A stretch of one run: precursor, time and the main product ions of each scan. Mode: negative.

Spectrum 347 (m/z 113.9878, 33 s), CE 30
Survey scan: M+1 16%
#mz INTENSITY
113.9879 13
69.9980 93
68.9946 100

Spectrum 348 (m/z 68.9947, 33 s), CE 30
#mz INTENSITY
68.9946 100
66.5414 3
66.3199 3
61.7639 3
57.7399 3
57.1704 3

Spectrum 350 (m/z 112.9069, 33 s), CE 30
#mz INTENSITY
69.0307 1
68.9947 100
68.9576 2

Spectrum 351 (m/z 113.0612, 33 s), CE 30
#mz INTENSITY
68.9947 100
68.9576 2

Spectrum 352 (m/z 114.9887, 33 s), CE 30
#mz INTENSITY
114.9887 8
69.9980 3
68.9946 100

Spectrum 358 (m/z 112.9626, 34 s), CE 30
#mz INTENSITY
68.9947 100
68.9576 1

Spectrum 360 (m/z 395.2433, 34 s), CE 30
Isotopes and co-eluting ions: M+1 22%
#mz INTENSITY
395.2446 59
313.1817 2
277.1807 36
259.1710 3
205.1596 3
177.0761 16
147.0654 6
135.0653 14
124.0064 8
59.0127 100

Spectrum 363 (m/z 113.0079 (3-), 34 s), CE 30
#mz INTENSITY
226.8902 1
68.9947 100
68.9578 1

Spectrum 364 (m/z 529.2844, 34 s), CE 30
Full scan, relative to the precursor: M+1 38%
#mz INTENSITY
302.2202 57
301.2166 16
258.2308 19
152.9949 22
124.0064 14
122.9747 50
112.9845 33
96.9590 100
80.9640 11
79.9563 12

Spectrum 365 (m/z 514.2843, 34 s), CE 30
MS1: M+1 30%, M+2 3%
#mz INTENSITY
514.2841 100
513.5310 1

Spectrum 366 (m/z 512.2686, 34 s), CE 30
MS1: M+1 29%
#mz INTENSITY
512.2686 100

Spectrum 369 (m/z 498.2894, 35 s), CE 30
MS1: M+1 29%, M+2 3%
#mz INTENSITY
498.2894 100
227.0721 1

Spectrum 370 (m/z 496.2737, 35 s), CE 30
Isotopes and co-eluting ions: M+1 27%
#mz INTENSITY
496.2737 100
300.0585 1
227.0834 1

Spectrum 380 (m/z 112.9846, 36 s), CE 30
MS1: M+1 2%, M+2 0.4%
#mz INTENSITY
112.9846 7
69.0308 1
68.9947 100
68.9576 2

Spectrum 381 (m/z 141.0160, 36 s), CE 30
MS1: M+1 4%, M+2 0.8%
#mz INTENSITY
141.0198 2
59.0428 2
59.0412 2
59.0127 100
58.9834 2

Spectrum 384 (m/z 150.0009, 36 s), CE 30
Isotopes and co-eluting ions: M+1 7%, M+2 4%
#mz INTENSITY
150.0010 100
149.8823 1

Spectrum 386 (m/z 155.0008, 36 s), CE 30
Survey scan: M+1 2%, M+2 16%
#mz INTENSITY
112.9846 55
110.9830 1
68.9946 13
60.9860 17
59.0127 100
58.9903 6
58.9834 1

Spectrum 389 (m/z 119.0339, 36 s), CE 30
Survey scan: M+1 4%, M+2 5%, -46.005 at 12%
#mz INTENSITY
89.2918 15
86.7837 15
85.8734 15
70.2964 15
62.4610 16
59.0127 100
52.2929 14

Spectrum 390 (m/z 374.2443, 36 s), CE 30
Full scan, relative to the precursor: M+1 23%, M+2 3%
#mz INTENSITY
374.2446 100

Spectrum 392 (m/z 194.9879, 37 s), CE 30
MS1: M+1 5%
#mz INTENSITY
176.9286 5
112.9846 100
112.9068 1
101.0010 35
99.0053 2
68.9947 22
59.0127 3

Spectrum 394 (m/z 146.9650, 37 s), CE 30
#mz INTENSITY
146.9650 3
61.9872 100
57.9746 15

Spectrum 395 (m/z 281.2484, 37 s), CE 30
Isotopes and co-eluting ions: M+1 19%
#mz INTENSITY
281.2487 100

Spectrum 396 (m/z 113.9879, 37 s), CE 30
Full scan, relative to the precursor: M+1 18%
#mz INTENSITY
113.9879 17
69.9980 96
69.9599 1
69.0310 1
68.9946 100
68.9573 1

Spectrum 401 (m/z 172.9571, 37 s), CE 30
#mz INTENSITY
172.9572 15
154.9465 100
93.0335 6
80.9641 1
76.9688 1

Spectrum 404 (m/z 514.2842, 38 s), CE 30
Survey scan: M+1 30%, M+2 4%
#mz INTENSITY
514.2843 100

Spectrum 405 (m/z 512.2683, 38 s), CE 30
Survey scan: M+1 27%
#mz INTENSITY
512.2685 100

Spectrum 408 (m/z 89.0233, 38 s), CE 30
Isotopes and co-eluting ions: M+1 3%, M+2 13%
#mz INTENSITY
89.0233 100
87.0193 1
87.0076 2
71.0127 2
62.0024 1
59.9606 1

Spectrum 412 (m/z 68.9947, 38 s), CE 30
#mz INTENSITY
68.9947 100
65.7031 1
59.3049 2
58.6025 1
54.8682 1
51.2088 1
51.0059 4

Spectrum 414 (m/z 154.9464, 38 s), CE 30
#mz INTENSITY
154.9465 53
136.9358 4
112.9845 13
68.9946 3
60.9860 4
59.0127 100
58.9903 1

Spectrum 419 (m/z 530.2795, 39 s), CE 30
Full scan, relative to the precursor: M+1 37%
#mz INTENSITY
530.2793 100
448.8221 3
413.8234 2
273.9843 8
254.9059 2
229.1403 2
150.0009 5
122.9746 2
112.9848 2
61.9872 2

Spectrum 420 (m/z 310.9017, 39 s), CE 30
#mz INTENSITY
292.8913 57
274.8807 100
232.9241 3
229.0574 3
186.0513 3
154.0249 2

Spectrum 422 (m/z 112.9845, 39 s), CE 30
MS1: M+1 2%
#mz INTENSITY
112.9846 8
68.9946 100
68.9572 1

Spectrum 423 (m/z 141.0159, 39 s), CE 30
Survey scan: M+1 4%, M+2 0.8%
#mz INTENSITY
141.0198 4
59.0412 1
59.0127 100
58.9833 2
51.0021 1

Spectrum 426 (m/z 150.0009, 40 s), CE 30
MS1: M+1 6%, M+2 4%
#mz INTENSITY
150.0010 100
105.9538 1

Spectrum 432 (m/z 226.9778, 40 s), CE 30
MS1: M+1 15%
#mz INTENSITY
112.9845 100
68.9946 26

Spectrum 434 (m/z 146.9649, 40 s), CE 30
#mz INTENSITY
146.9652 2
61.9872 100
61.9554 1
57.9745 1

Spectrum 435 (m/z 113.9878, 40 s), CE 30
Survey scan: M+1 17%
#mz INTENSITY
113.9879 15
69.9980 98
69.9600 2
69.0327 1
69.0309 1
68.9946 100
68.9575 1

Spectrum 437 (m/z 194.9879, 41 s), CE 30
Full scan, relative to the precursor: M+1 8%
#mz INTENSITY
176.9286 18
176.8946 2
112.9846 100
101.0010 33
99.0054 2
88.0394 3
68.9946 20
59.0127 2

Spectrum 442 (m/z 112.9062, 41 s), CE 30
#mz INTENSITY
68.9947 100

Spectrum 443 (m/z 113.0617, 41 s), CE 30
#mz INTENSITY
68.9947 100

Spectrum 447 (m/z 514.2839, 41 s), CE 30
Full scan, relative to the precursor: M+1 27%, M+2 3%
#mz INTENSITY
514.2842 100
513.5320 1

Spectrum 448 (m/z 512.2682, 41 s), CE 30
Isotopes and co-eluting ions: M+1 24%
#mz INTENSITY
512.2684 100
434.8056 1

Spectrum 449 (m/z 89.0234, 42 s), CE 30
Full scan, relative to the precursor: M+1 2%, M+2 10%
#mz INTENSITY
89.0233 100
87.0077 2
80.9809 1
71.0127 3

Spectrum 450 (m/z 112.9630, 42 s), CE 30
#mz INTENSITY
68.9946 100
68.9576 1

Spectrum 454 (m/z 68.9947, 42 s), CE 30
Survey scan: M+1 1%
#mz INTENSITY
68.9946 100
65.8087 2
61.3720 2
61.0878 2
51.0059 2

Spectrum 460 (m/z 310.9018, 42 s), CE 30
#mz INTENSITY
292.8913 56
274.8807 100
232.9242 3
229.0573 2
186.0513 2
154.0249 1

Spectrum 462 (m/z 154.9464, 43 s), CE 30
#mz INTENSITY
154.9465 54
136.9357 4
112.9845 11
68.9946 3
60.9860 4
59.0127 100
58.9904 1
58.9834 1

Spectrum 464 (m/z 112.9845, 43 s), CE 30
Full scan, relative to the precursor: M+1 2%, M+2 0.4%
#mz INTENSITY
112.9846 8
68.9947 100

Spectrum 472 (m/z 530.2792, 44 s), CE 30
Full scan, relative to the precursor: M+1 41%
#mz INTENSITY
530.2798 100
273.9850 4
96.9590 2
90.9927 2
86.0177 2
61.9871 3

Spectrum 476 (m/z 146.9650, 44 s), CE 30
#mz INTENSITY
146.9649 2
61.9872 100
61.9554 1
57.9746 1

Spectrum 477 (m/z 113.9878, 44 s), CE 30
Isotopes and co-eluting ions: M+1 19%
#mz INTENSITY
113.9879 14
73.9197 1
70.0369 1
69.9980 92
69.9600 1
69.0326 1
69.0308 1
68.9946 100
68.9576 1

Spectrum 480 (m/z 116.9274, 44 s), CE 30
#mz INTENSITY
116.9276 100
99.9248 10

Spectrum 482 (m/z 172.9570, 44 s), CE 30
#mz INTENSITY
172.9571 14
154.9465 100
154.8217 1
76.9689 1

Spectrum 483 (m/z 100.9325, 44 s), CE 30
#mz INTENSITY
100.9325 100
83.9297 1
73.0284 1
59.0127 7

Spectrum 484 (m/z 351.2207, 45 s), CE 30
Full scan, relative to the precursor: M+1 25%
#mz INTENSITY
351.2179 100
332.8444 6
274.8807 9
271.1336 17
271.0975 28
269.2120 21
255.2327 81
172.9577 10
96.9591 38
79.9563 13

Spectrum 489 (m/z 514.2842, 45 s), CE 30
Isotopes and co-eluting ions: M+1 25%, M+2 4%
#mz INTENSITY
514.2841 100
513.5334 1

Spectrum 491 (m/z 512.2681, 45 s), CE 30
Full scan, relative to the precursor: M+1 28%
#mz INTENSITY
512.2685 100
434.8065 1
414.8317 1
412.8251 1

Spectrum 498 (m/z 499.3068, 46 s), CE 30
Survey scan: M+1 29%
#mz INTENSITY
499.3067 100
416.8295 1

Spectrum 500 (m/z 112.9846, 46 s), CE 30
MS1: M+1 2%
#mz INTENSITY
112.9846 8
69.0309 1
68.9947 100
68.9577 2

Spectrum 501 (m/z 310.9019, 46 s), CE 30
#mz INTENSITY
292.8913 59
274.8807 100
232.9242 3
229.0573 2
186.0513 2
154.0249 1

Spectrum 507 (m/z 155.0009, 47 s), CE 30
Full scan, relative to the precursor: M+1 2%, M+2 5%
#mz INTENSITY
136.9358 5
112.9846 3
59.0127 100
58.9834 2

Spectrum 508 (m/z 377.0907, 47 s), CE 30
#mz INTENSITY
317.8693 83
314.8732 100
298.1170 33
295.8866 49
292.8913 30
277.8759 64
274.8804 35
236.1051 59
96.9590 55
61.9872 99

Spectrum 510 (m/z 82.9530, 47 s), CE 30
#mz INTENSITY
82.9531 100
66.9581 4

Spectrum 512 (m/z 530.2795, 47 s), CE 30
#mz INTENSITY
530.2805 100
393.3600 3
346.0666 3
254.9074 3
226.8985 5
180.9433 3
141.0153 3
96.9591 3
61.9872 3

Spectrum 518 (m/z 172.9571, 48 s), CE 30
#mz INTENSITY
172.9572 14
154.9465 100
154.8217 1
76.9689 1

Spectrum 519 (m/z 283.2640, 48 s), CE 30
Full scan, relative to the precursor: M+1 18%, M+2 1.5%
#mz INTENSITY
283.2643 100
59.0127 1

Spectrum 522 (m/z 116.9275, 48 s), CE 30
#mz INTENSITY
116.9276 100
99.9248 10
73.0284 1

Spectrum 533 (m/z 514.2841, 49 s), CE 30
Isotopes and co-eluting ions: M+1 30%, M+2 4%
#mz INTENSITY
514.2842 100

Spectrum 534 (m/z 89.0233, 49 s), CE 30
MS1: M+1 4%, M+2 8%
#mz INTENSITY
89.0234 100
87.0078 2
85.8745 1
71.0127 2

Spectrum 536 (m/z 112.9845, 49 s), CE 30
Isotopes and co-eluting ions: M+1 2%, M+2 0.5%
#mz INTENSITY
112.9845 7
69.0308 1
68.9946 100
68.9576 2

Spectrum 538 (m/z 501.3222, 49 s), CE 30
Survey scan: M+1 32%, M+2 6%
#mz INTENSITY
501.3224 100
409.3103 1

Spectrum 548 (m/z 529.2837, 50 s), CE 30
#mz INTENSITY
425.9525 57
372.7978 48
299.7186 59
276.9502 46
254.9057 73
226.9051 86
226.8918 100
178.0147 44
94.0868 52
65.9367 44

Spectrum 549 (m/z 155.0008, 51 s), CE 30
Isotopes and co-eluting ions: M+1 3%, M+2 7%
#mz INTENSITY
136.9358 5
112.9845 1
59.0127 100
58.9834 2

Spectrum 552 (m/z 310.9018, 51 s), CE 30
#mz INTENSITY
292.8913 56
274.8807 100
232.9243 2
229.0573 3
186.0514 3
154.0249 2

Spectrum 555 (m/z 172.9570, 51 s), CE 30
#mz INTENSITY
172.9571 13
154.9465 100
154.8217 2
76.9688 1

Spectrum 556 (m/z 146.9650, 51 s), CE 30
#mz INTENSITY
146.9650 2
139.8787 1
121.0061 1
62.0195 2
62.0181 1
61.9872 100
61.9558 3
57.9745 43
50.0013 1

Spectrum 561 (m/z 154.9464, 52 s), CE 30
#mz INTENSITY
154.9464 67
136.9358 4
112.9845 1
59.0127 100
58.9834 2

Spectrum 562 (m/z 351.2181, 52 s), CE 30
#mz INTENSITY
351.2179 100
274.8805 5
271.0628 11
271.0509 20
269.0453 64
255.2326 30
227.0033 10
172.9578 18
171.9497 10
96.9590 70

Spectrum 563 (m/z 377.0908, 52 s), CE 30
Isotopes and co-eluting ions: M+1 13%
#mz INTENSITY
317.8696 51
314.8733 100
295.8871 28
292.8915 61
277.8766 39
274.8809 71
252.1274 37
96.9590 36
61.9872 89
57.9746 25

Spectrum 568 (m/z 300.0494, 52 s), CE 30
#mz INTENSITY
276.8887 17
178.8909 9
176.0743 11
166.0677 14
165.0648 9
103.0275 13
96.9413 100
61.9872 10
59.0127 23
57.9745 48

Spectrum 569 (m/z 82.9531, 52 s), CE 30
#mz INTENSITY
82.9530 100
66.9581 4

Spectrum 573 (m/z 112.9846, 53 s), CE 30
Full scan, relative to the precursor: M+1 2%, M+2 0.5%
#mz INTENSITY
112.9847 8
68.9947 100
68.9576 2

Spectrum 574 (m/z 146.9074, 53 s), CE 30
#mz INTENSITY
146.9074 75
62.0196 1
61.9872 100
57.9745 42

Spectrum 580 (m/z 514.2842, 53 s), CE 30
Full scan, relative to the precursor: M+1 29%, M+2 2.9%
#mz INTENSITY
514.2843 100
61.9872 1

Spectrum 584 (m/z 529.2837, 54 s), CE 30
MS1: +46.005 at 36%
#mz INTENSITY
512.7837 40
478.0070 40
369.3856 35
367.1421 44
254.9059 50
226.9095 63
226.8969 67
196.0441 39
101.9354 35
61.9873 100

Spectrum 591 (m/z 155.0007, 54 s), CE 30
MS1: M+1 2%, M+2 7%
#mz INTENSITY
136.9357 5
59.0127 100
58.9834 2

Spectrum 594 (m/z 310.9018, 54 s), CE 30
#mz INTENSITY
292.8914 56
274.8809 100
232.9245 3
229.0574 9
186.0514 11
154.0249 5

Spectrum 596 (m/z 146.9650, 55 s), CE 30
#mz INTENSITY
146.9652 2
62.0183 1
61.9872 100
61.9554 2
57.9745 31

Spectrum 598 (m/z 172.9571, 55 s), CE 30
#mz INTENSITY
172.9572 14
154.9465 100
76.9688 1

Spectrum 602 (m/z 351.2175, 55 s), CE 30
#mz INTENSITY
351.2179 100
271.0612 29
255.2327 11
172.9577 20
171.9498 12
165.0186 4
122.9747 4
98.9549 3
97.9584 4
96.9590 79

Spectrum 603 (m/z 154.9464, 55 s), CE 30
#mz INTENSITY
154.9465 72
136.9358 5
112.9846 1
59.0430 1
59.0127 100
58.9834 2

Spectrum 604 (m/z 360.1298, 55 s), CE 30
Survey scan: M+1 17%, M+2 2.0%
#mz INTENSITY
336.8550 1
333.1852 4
295.8972 2
277.8878 3
196.0275 1
195.9386 1
61.9872 100

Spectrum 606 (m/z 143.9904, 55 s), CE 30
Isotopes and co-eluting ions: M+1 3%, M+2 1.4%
#mz INTENSITY
143.9930 14
67.9981 2
61.9872 100
53.8925 2

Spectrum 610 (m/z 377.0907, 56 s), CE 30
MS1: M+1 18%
#mz INTENSITY
317.8697 14
314.8735 42
292.8921 18
277.8766 13
274.8807 26
254.1219 20
252.1275 24
194.9390 19
96.9590 41
61.9872 100

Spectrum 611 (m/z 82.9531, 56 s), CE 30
#mz INTENSITY
82.9531 100
66.9581 4

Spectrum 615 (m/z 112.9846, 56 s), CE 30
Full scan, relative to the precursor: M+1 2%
#mz INTENSITY
112.9845 7
68.9947 100
68.9576 1

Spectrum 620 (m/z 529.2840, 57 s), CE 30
#mz INTENSITY
430.1246 33
227.0070 60
226.9057 36
195.2326 29
185.1786 31
183.0053 33
122.9750 39
61.9873 100

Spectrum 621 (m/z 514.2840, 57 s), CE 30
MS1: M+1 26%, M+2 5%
#mz INTENSITY
514.2844 100

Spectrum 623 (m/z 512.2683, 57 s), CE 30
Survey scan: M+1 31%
#mz INTENSITY
512.2686 100
414.8324 1

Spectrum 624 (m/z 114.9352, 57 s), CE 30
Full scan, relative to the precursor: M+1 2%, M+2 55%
#mz INTENSITY
115.0753 1
114.9594 1
114.9352 100
114.8556 1

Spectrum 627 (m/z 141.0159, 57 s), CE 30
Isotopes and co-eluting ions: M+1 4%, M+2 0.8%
#mz INTENSITY
141.0198 9
93.9140 1
88.8819 1
59.0655 1
59.0128 100

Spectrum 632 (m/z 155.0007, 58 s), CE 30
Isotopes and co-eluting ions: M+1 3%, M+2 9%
#mz INTENSITY
136.9358 7
112.9846 1
59.0128 100
58.9831 1

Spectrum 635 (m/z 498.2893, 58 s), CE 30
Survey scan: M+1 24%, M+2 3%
#mz INTENSITY
498.2896 100
416.8295 1
415.8323 3

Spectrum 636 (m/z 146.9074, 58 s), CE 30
#mz INTENSITY
146.9074 47
61.9872 100
57.9745 27

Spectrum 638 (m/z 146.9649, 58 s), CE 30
#mz INTENSITY
146.9651 2
61.9872 100
57.9745 31

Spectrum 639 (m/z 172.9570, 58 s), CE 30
#mz INTENSITY
172.9571 14
154.9465 100
76.9688 1

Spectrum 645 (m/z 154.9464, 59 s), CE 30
#mz INTENSITY
154.9465 74
136.9358 5
59.0127 100
58.9834 1

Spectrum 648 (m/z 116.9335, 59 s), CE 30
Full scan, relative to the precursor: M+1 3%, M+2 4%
#mz INTENSITY
116.9332 100
99.9247 15

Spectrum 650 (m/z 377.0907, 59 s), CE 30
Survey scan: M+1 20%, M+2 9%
#mz INTENSITY
317.8702 33
314.8731 71
295.8871 24
292.8915 40
277.8763 25
274.8805 46
254.1217 21
252.1272 29
96.9590 100
61.9872 95

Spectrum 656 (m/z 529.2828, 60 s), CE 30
#mz INTENSITY
401.1456 35
320.9404 34
257.8072 40
256.2357 35
226.9086 100
133.0415 35
122.9747 72
110.9800 38
61.9873 74
61.9258 31

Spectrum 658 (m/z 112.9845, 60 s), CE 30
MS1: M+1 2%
#mz INTENSITY
112.9846 8
68.9947 100
68.9575 2

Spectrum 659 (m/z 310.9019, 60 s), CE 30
#mz INTENSITY
292.8915 57
274.8809 100
232.9245 3

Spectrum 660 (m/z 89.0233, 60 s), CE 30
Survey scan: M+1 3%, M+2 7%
#mz INTENSITY
89.0235 100
87.0078 2
85.8972 1
71.0129 2

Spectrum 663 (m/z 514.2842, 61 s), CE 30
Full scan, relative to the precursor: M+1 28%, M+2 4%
#mz INTENSITY
514.2841 100
513.5295 1

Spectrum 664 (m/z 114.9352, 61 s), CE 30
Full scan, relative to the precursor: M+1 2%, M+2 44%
#mz INTENSITY
115.0171 1
114.9587 1
114.9353 100
114.8555 1

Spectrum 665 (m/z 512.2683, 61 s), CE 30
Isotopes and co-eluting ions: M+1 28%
#mz INTENSITY
512.2683 100

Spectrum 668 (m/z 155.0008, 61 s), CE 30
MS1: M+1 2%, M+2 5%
#mz INTENSITY
136.9358 5
59.0415 1
59.0127 100
58.9829 2

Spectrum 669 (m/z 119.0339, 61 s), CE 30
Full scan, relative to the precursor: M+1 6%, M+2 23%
#mz INTENSITY
101.9229 58
79.9563 65
61.9872 70
59.0127 100

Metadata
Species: Mus musculus
Mass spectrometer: Thermo Q Exactive HF-X Orbitrap
Genotype: wild type
Treatment: fed (control)
Method: HILIC negative mode
Extract: acetonitrile/methanol/water 4/4/2
Material: Liver
Data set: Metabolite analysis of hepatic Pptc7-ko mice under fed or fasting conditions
